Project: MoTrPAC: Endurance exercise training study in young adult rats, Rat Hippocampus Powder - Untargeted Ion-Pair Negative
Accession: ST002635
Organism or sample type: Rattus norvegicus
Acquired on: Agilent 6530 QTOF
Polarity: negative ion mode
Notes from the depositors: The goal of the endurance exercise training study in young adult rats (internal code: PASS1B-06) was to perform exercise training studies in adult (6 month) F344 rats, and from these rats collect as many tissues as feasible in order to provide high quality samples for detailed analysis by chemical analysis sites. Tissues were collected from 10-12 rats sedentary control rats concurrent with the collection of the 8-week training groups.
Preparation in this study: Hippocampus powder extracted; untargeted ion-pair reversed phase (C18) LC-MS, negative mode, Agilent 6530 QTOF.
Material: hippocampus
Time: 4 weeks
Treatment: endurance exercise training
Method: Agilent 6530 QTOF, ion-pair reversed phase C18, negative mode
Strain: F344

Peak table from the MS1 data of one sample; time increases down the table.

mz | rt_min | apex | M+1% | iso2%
911.470 | 12.47 | 1.0e3 | - | -
161.914 | 12.47 | 9.3e2 | - | -
513.988 | 12.51 | 1.1e3 | - | -
924.128 | 12.51 | 9.5e2 | - | -
132.924 | 12.54 | 1.8e3 | - | -
294.983 | 12.54 | 1.2e3 | - | -
905.748 | 12.54 | 1.0e3 | - | -
735.791 | 12.57 | 9.8e2 | - | -
990.723 | 12.59 | 1.0e3 | - | -
633.026 | 12.66 | 9.4e2 | - | -
484.376 | 12.67 | 9.7e2 | - | -
472.009 | 12.69 | 1.1e3 | - | -
554.008 | 12.69 | 9.9e2 | - | -
565.023 | 12.69 | 9.7e2 | - | -
555.037 | 12.69 | 9.2e2 | - | -
747.030 | 12.77 | 1.2e3 | - | -
665.026 | 12.77 | 1.0e3 | - | -
729.040 | 12.77 | 9.3e2 | - | -
633.035 | 12.79 | 1.0e3 | - | -
577.031 | 12.79 | 9.7e2 | - | -
131.945 | 12.79 | 9.7e2 | - | -
619.031 | 12.79 | 9.4e2 | - | -
721.017 | 12.81 | 1.1e3 | - | -
639.020 | 12.81 | 1.0e3 | - | -
425.337 | 12.82 | 1.3e3 | - | -
699.042 | 12.82 | 1.1e3 | - | -
697.031 | 12.82 | 1.0e3 | - | -
657.033 | 12.82 | 1.0e3 | - | -
719.031 | 12.84 | 1.1e3 | - | -
474.234 | 12.86 | 1.2e3 | - | -
691.041 | 12.86 | 1.1e3 | - | -
673.033 | 12.86 | 1.0e3 | - | -
507.374 | 12.86 | 9.3e2 | - | -
727.025 | 12.87 | 1.3e3 | - | -
675.027 | 12.87 | 1.3e3 | - | -
735.042 | 12.87 | 1.2e3 | - | -
625.033 | 12.87 | 9.4e2 | - | -
587.013 | 12.89 | 1.4e3 | - | -
731.030 | 12.89 | 1.2e3 | - | -
431.288 | 12.89 | 1.1e3 | - | -
753.039 | 12.89 | 1.0e3 | - | -
561.035 | 12.89 | 9.5e2 | - | -
751.038 | 12.91 | 1.1e3 | - | -
463.012 | 12.92 | 1.6e3 | - | -
607.036 | 12.92 | 1.2e3 | - | -
729.029 | 12.92 | 1.0e3 | - | -
663.027 | 12.94 | 1.4e3 | - | -
631.031 | 12.94 | 1.2e3 | - | -
559.038 | 12.94 | 9.5e2 | - | -
919.034 | 12.94 | 9.2e2 | - | -
789.037 | 12.96 | 1.2e3 | - | -
581.024 | 12.96 | 1.1e3 | - | -
847.043 | 12.96 | 1.1e3 | - | -
665.049 | 12.96 | 1.1e3 | - | -
621.052 | 12.96 | 9.5e2 | - | -
741.041 | 12.97 | 1.4e3 | - | -
639.031 | 12.97 | 1.2e3 | - | -
695.045 | 12.97 | 1.2e3 | - | -
647.023 | 12.97 | 1.0e3 | - | -
558.328 | 12.99 | 2.1e3 | 49 | -
699.037 | 12.99 | 1.2e3 | - | -
713.043 | 12.99 | 1.1e3 | - | -
787.053 | 12.99 | 1.1e3 | - | -
669.024 | 12.99 | 1.1e3 | - | -
595.999 | 12.99 | 9.9e2 | - | -
555.354 | 13.01 | 1.6e3 | - | -
428.277 | 13.01 | 1.4e3 | - | -
617.031 | 13.01 | 1.4e3 | - | -
809.043 | 13.01 | 1.3e3 | - | -
689.031 | 13.01 | 1.3e3 | - | -
777.046 | 13.02 | 1.7e3 | - | -
677.033 | 13.02 | 1.6e3 | - | -
645.030 | 13.02 | 1.5e3 | - | -
583.030 | 13.02 | 1.4e3 | - | -
651.030 | 13.02 | 1.2e3 | - | -
739.050 | 13.02 | 1.2e3 | - | -
811.056 | 13.02 | 1.0e3 | - | -
757.031 | 13.04 | 1.5e3 | - | -
711.040 | 13.04 | 1.2e3 | - | -
565.032 | 13.04 | 9.9e2 | - | -
695.028 | 13.06 | 1.4e3 | - | -
797.040 | 13.06 | 1.3e3 | - | -
635.042 | 13.06 | 9.9e2 | - | -
661.026 | 13.07 | 1.4e3 | - | -
607.047 | 13.07 | 1.2e3 | - | -
741.032 | 13.07 | 1.2e3 | - | -
713.020 | 13.07 | 1.2e3 | - | -
587.022 | 13.07 | 1.2e3 | - | -
859.037 | 13.07 | 1.1e3 | - | -
803.036 | 13.07 | 1.0e3 | - | -
513.995 | 13.07 | 1.0e3 | - | -
919.021 | 13.07 | 9.3e2 | - | -
701.040 | 13.09 | 1.4e3 | - | -
837.041 | 13.09 | 1.3e3 | - | -
779.037 | 13.09 | 1.3e3 | - | -
401.338 | 13.09 | 1.2e3 | - | -
639.045 | 13.11 | 1.7e3 | - | -
653.037 | 13.11 | 1.5e3 | - | -
667.040 | 13.11 | 1.5e3 | - | -
625.039 | 13.11 | 1.5e3 | - | -
